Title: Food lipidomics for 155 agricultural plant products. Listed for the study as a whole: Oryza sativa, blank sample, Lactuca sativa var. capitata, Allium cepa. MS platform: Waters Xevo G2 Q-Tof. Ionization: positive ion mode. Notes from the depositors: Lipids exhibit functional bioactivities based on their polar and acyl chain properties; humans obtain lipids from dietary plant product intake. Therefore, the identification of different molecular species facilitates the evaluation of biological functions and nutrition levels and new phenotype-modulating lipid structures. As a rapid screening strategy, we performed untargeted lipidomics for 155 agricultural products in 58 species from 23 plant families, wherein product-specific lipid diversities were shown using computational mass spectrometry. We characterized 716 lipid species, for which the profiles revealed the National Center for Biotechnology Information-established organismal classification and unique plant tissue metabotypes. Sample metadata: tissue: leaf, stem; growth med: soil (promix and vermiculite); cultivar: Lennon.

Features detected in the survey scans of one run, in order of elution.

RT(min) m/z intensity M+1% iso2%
11.82 125.109 5.1e2 - -
11.82 710.459 3.7e2 - -
11.82 167.037 3.8e2 - -
11.83 756.546 4.0e2 - -
11.83 872.564 4.2e2 - -
11.83 536.433 4.0e2 - -
11.83 1063.995 4.0e2 - -
11.84 149.932 1.1e3 - -
11.84 690.505 6.8e2 - -
11.84 248.155 5.9e2 - -
11.84 427.374 4.4e2 - -
11.84 758.551 4.4e2 - -
11.84 142.126 3.7e2 - -
11.84 695.458 3.6e2 - -
11.85 171.154 4.2e2 - -
11.85 688.496 5.4e2 - -
11.85 158.154 4.1e2 - -
11.86 207.156 5.4e2 - -
11.86 1048.967 7.9e2 47 -
11.86 712.502 3.7e2 - -
11.87 171.149 7.5e2 - -
11.87 338.338 5.1e2 - -
11.87 392.289 5.0e2 - -
11.87 167.033 4.7e2 - -
11.87 450.352 4.5e2 - -
11.88 190.957 8.8e2 - -
11.88 279.160 4.8e2 - -
11.88 689.497 3.6e2 - -
11.88 392.282 4.2e2 - -
11.88 1064.991 4.6e2 - -
11.89 147.927 6.4e2 - -
11.89 125.109 6.0e2 - -
11.89 893.541 4.9e2 - -
11.89 871.572 7.6e2 - -
11.89 427.375 5.2e2 - -
11.90 688.499 6.6e2 - -
11.90 436.348 3.8e2 - -
11.90 1011.970 3.7e2 - -
11.91 969.953 6.8e2 75 -
11.91 689.490 6.1e2 - -
11.91 714.505 7.9e2 37 -
11.91 892.545 4.6e2 - -
11.91 207.161 4.4e2 - -
11.91 156.140 4.8e2 - -
11.91 158.156 4.4e2 - -
11.92 1010.972 5.3e2 - -
11.92 1009.968 3.8e2 - -
11.92 671.465 3.4e2 - -
11.92 155.117 5.6e2 - -
11.92 712.474 4.9e2 - -
11.93 969.935 1.2e3 37 -
11.93 410.384 3.6e2 - -
11.94 183.147 6.9e2 - -
11.94 871.578 6.2e2 - -
11.94 710.479 4.0e2 - -
11.95 690.509 6.6e2 - -
11.95 872.560 4.9e2 - -
11.95 114.092 7.6e2 - -
11.96 427.371 6.0e2 - -
11.96 536.442 4.1e2 - -
11.96 128.104 7.5e2 - -
11.97 149.027 5.1e2 - -
11.97 151.123 3.7e2 - -
11.97 170.154 3.3e2 - -
11.97 391.288 1.4e3 - -
11.97 920.905 3.6e2 - -
11.98 671.471 4.1e2 - -
11.98 872.577 4.2e2 - -
11.99 199.175 3.6e2 - -
12.00 712.498 4.4e2 - -
12.00 392.293 3.7e2 - -
12.00 137.106 7.3e2 - -
12.00 142.119 3.3e2 - -
12.01 139.124 6.5e2 - -
12.01 207.161 3.9e2 - -
12.01 301.207 5.1e2 - -
12.01 167.034 5.0e2 - -
12.01 871.586 4.6e2 52 -
12.02 149.020 5.9e2 - -
12.02 125.108 5.7e2 - -
12.02 712.483 4.1e2 - -
12.02 199.172 3.8e2 - -
12.03 156.140 5.9e2 - -
12.03 129.105 4.2e2 - -
12.03 241.203 3.6e2 - -
12.04 188.957 9.5e2 - -
12.04 872.573 4.6e2 - -
12.04 158.150 4.5e2 - -
12.05 207.155 4.5e2 - -
12.05 536.426 3.3e2 - -
12.05 151.122 5.5e2 - -
12.06 714.502 3.7e2 - -
12.06 689.501 3.6e2 - -
12.06 689.486 3.3e2 - -
12.07 410.387 9.2e2 - -
12.07 129.103 7.0e2 - -
12.07 183.152 6.1e2 - -
12.07 575.502 4.4e2 - -
12.07 893.554 3.8e2 - -
12.07 794.778 6.3e2 - -
12.07 139.119 4.6e2 - -
12.08 688.488 1.1e3 - -
12.08 171.144 7.3e2 - -
12.08 873.557 3.9e2 - -
12.09 427.371 7.8e2 - -
12.10 169.130 1.2e3 - -
12.10 151.125 5.4e2 - -
12.11 871.571 7.5e2 - -
12.11 125.106 6.4e2 - -
12.11 197.156 5.0e2 - -
12.11 139.123 4.8e2 - -
12.11 149.928 1.3e3 - -
12.12 142.123 4.8e2 - -
12.12 695.458 4.1e2 - -
12.12 338.346 5.7e2 - -
12.12 836.822 3.9e2 - -
12.13 427.379 4.7e2 41 -
12.13 536.433 4.3e2 - -
12.13 137.105 4.0e2 - -
12.13 893.548 3.8e2 - -
12.13 794.767 9.2e2 - -
12.13 712.504 4.3e2 - -
12.13 241.202 3.9e2 - -
12.14 872.584 3.4e2 62 -
12.14 137.109 3.4e2 - -
12.14 207.159 4.5e2 - -
12.15 690.500 5.6e2 - -
12.15 149.024 1.1e3 - -
12.15 151.121 6.6e2 - -
12.15 712.489 4.7e2 - -
12.15 371.323 4.3e2 - -
12.15 279.166 4.0e2 - -
12.16 878.880 4.2e2 - -
12.16 199.169 3.6e2 - -
12.16 428.376 3.3e2 - -
12.17 125.109 5.0e2 - -
12.17 163.132 3.9e2 - -
12.17 171.130 3.9e2 - -
12.17 794.771 5.8e2 - -
12.17 155.120 4.9e2 - -
12.18 714.509 3.8e2 - -
12.18 167.034 3.7e2 - -
12.18 151.100 3.3e2 - -
12.18 142.125 3.3e2 - -
12.18 689.490 5.9e2 - -
12.18 756.540 3.7e2 - -
12.18 716.535 3.3e2 - -
12.18 147.931 1.3e3 - -
12.18 170.126 1.1e3 - -
12.18 872.595 3.9e2 - -
12.19 183.146 9.6e2 - -
12.19 207.155 4.1e2 - -
12.21 688.494 7.4e2 - -
12.21 690.510 6.1e2 - -
12.21 158.152 3.8e2 - -
12.21 170.155 4.3e2 - -
12.21 279.160 4.4e2 - -
12.22 156.139 4.8e2 - -
12.22 758.562 3.3e2 - -
12.22 712.498 6.4e2 - -
12.22 878.841 3.4e2 - -
12.23 301.217 3.2e2 - -
12.24 139.122 7.7e2 - -
12.24 199.173 4.1e2 - -
12.24 142.124 3.7e2 - -
12.24 129.102 4.8e2 - -
12.24 536.432 4.2e2 - -
12.25 170.129 1.5e3 - -
12.25 715.413 3.6e2 - -
12.25 171.151 3.2e2 - -
12.26 171.148 7.6e2 - -
12.26 961.957 4.0e2 - -
12.26 301.212 3.9e2 - -
12.26 872.571 3.7e2 37 -
12.26 188.957 9.0e2 - -
12.27 893.544 3.9e2 - -
12.27 982.953 3.4e2 - -
12.27 207.160 5.2e2 - -
12.27 714.510 3.9e2 - -
12.28 155.118 5.2e2 - -
12.28 427.371 4.5e2 - -
12.28 279.158 6.4e2 - -
12.29 756.561 3.5e2 - -
12.29 167.033 3.7e2 - -
12.29 450.357 3.5e2 - -
12.29 177.056 3.4e2 - -
12.30 871.569 6.9e2 - -
12.30 689.504 3.5e2 - -
12.31 1129.825 9.1e2 - -
12.31 758.550 5.8e2 - -
12.31 183.146 5.2e2 - -
12.31 156.139 5.0e2 - -
12.31 690.499 6.4e2 - -
12.32 893.533 4.0e2 - -
12.32 688.509 3.6e2 - -
12.32 158.155 3.4e2 - -
12.32 893.511 3.8e2 - -
12.32 1128.824 3.7e2 - -
12.33 149.024 1.1e3 - -
12.33 125.102 7.1e2 - -
12.33 114.091 6.9e2 - -
12.34 688.491 9.8e2 - -
12.34 155.116 6.4e2 - -
12.34 710.486 3.2e2 - -
12.34 149.928 9.4e2 - -
12.34 871.579 4.5e2 - -
12.35 419.314 3.3e2 - -
12.35 688.479 6.2e2 - -
12.35 147.931 1.1e3 - -
12.35 279.160 4.8e2 - -
12.35 714.509 3.5e2 - -
12.36 872.561 4.5e2 - -
12.37 1130.308 5.1e2 - -
12.37 689.494 3.4e2 - -
12.37 114.094 6.7e2 - -
12.37 427.372 4.4e2 - -
12.37 1130.803 3.3e2 - -
12.37 167.037 3.3e2 - -
12.38 409.383 1.4e3 - -
12.38 190.952 5.7e2 - -
12.38 142.122 4.9e2 - -
12.38 129.100 3.3e2 - -
12.39 139.123 6.9e2 - -
12.39 871.584 6.5e2 - -
12.39 535.429 4.5e2 - -
12.39 156.141 4.2e2 - -
12.39 691.503 4.0e2 - -
12.40 188.958 9.7e2 - -
12.40 450.338 3.9e2 - -
12.40 717.440 3.3e2 - -
12.40 128.107 1.2e3 - -
12.40 155.117 7.2e2 - -
12.40 714.501 4.8e2 - -
12.41 409.376 1.3e3 40 -
12.41 712.482 5.8e2 - -
12.42 536.428 4.0e2 - -
12.42 301.213 5.0e2 - -
12.42 279.159 4.7e2 - -
12.42 207.160 3.6e2 - -
12.42 710.475 3.4e2 - -
12.43 139.120 3.4e2 - -
12.43 688.503 7.1e2 37 -
12.43 147.921 4.7e2 - -
12.43 695.467 4.3e2 - -
12.43 693.446 3.7e2 - -
12.44 142.124 5.6e2 - -
12.44 114.091 1.0e3 - -
12.44 147.934 7.8e2 - -
12.44 251.181 5.0e2 - -
12.44 893.540 4.8e2 - -
12.44 536.435 4.1e2 39 -
12.45 183.146 7.0e2 - -
12.45 139.123 6.4e2 - -
12.45 279.155 3.4e2 - -
12.46 392.282 5.8e2 - -
12.46 410.380 5.4e2 - -
12.46 171.151 4.0e2 - -
12.46 756.541 3.8e2 - -
12.46 895.551 3.5e2 - -
12.46 301.216 3.2e2 - -
12.46 688.487 8.6e2 - -
12.46 207.159 5.5e2 - -
12.46 158.155 4.4e2 - -
12.46 219.166 3.8e2 - -
12.46 217.105 3.4e2 - -
12.47 450.357 6.5e2 - -
12.47 712.491 6.4e2 - -
12.47 155.114 4.2e2 - -
12.48 690.504 6.5e2 - -
12.48 871.574 4.9e2 46 -
12.48 129.100 5.6e2 - -
12.49 714.500 3.6e2 - -
12.49 111.091 9.0e2 - -
12.50 183.141 4.3e2 - -
12.50 1052.003 4.2e2 - -
12.50 427.380 6.7e2 - -
12.51 171.147 7.2e2 - -
12.51 893.534 3.5e2 74 -
12.51 756.553 4.4e2 - -
12.52 1050.987 6.4e2 - -
12.52 301.219 4.2e2 - -
12.53 147.932 1.1e3 - -
12.53 450.354 4.5e2 - -
12.53 715.428 4.9e2 - -
12.53 449.334 4.0e2 - -
12.53 195.117 3.2e2 - -
12.54 1051.987 5.7e2 - -
12.54 691.511 3.2e2 - -
12.54 125.107 8.0e2 - -
12.54 207.156 4.5e2 - -
12.54 151.123 7.6e2 - -
12.54 155.119 6.7e2 - -
12.55 111.094 6.0e2 - -
12.55 171.152 4.9e2 - -
12.55 409.390 4.6e2 - -
12.55 151.127 3.6e2 - -
12.55 689.497 4.3e2 - -
12.55 714.505 4.1e2 - -
12.56 1052.006 4.1e2 - -
12.56 183.150 7.5e2 - -
12.57 207.154 4.0e2 - -
12.58 142.126 3.8e2 - -
12.58 392.283 3.8e2 - -
12.58 712.489 5.3e2 - -
12.58 241.199 3.5e2 - -
12.58 142.122 4.6e2 - -
12.58 217.109 3.4e2 - -
12.59 871.577 6.1e2 - -
12.59 690.498 6.8e2 - -
12.59 392.290 4.3e2 - -
12.59 710.467 3.6e2 - -
12.60 1051.004 4.1e2 - -
12.61 158.153 3.6e2 - -
12.61 128.103 5.6e2 - -
12.61 158.157 3.7e2 - -
12.62 301.227 3.3e2 - -
12.62 190.958 1.2e3 - -
12.63 139.118 8.4e2 - -
12.63 393.301 4.2e2 - -
12.63 714.519 7.6e2 - -
12.63 142.123 4.4e2 - -
12.63 151.089 3.8e2 - -
12.64 695.440 4.1e2 - -
12.64 197.168 3.3e2 - -
12.64 716.524 3.3e2 - -
12.64 712.500 5.8e2 - -
12.64 688.490 1.4e3 - -
12.64 691.508 3.6e2 - -
12.64 427.381 3.3e2 - -
12.65 693.441 3.9e2 - -
12.65 183.145 6.7e2 - -
12.65 714.492 6.1e2 - -
12.65 129.104 5.2e2 - -
12.66 170.128 1.3e3 - -
12.66 114.091 7.8e2 8 -
12.67 156.140 7.8e2 - -
12.67 171.147 7.2e2 - -
12.67 690.507 5.9e2 - -
12.67 689.505 4.1e2 - -
12.67 155.119 7.3e2 - -
12.67 715.500 4.3e2 - -
12.68 139.125 7.0e2 - -
12.68 151.126 4.0e2 - -
12.68 714.532 3.7e2 - -
12.68 128.109 9.7e2 - -
12.68 691.501 7.2e2 - -
12.68 128.106 6.8e2 - -
12.68 137.105 5.7e2 - -
12.68 713.478 3.5e2 - -
12.68 226.184 3.3e2 - -
12.69 690.519 5.2e2 - -
12.69 392.281 3.8e2 - -
12.69 199.169 4.4e2 - -
12.70 710.465 6.2e2 - -
12.70 718.533 3.7e2 - -
12.71 714.507 6.4e2 - -
12.71 689.488 5.7e2 - -
12.71 171.139 4.7e2 - -
12.71 391.279 7.9e2 - -
12.71 689.499 5.8e2 - -
12.71 151.125 4.8e2 - -
12.72 158.155 3.9e2 - -
12.73 688.491 1.6e3 - -
12.73 695.456 3.6e2 - -
12.74 114.094 6.1e2 - -
12.74 713.487 5.9e2 - -
12.74 710.484 5.9e2 - -
12.74 695.469 5.8e2 - -
12.74 691.512 3.4e2 - -
12.74 125.105 3.2e2 - -
12.74 207.158 3.6e2 - -
12.75 183.149 6.7e2 - -
12.75 712.480 7.8e2 - -
12.75 710.475 7.5e2 - -
12.76 171.151 5.4e2 - -
12.76 129.105 5.0e2 - -
12.76 139.124 4.5e2 - -
12.76 689.476 4.4e2 - -
12.76 149.021 3.8e2 - -
12.76 391.292 5.1e2 - -
12.76 301.219 3.6e2 - -
12.76 711.467 3.4e2 - -
12.77 114.092 8.7e2 - -
12.77 167.104 3.8e2 - -
12.78 717.454 3.6e2 - -
12.78 171.147 6.2e2 - -
12.79 690.506 1.1e3 - -
12.79 689.495 6.6e2 - -
12.79 712.495 9.8e2 - -
12.79 125.107 4.1e2 - -
12.81 715.425 3.6e2 - -
12.81 688.489 1.3e3 - -
12.81 114.090 7.4e2 - -
12.81 671.457 3.6e2 55 -
12.81 170.129 1.0e3 - -
12.81 147.931 9.6e2 - -
12.82 125.108 4.1e2 - -
12.83 713.480 3.7e2 - -
12.84 716.526 4.0e2 - -
12.84 695.457 5.7e2 - -
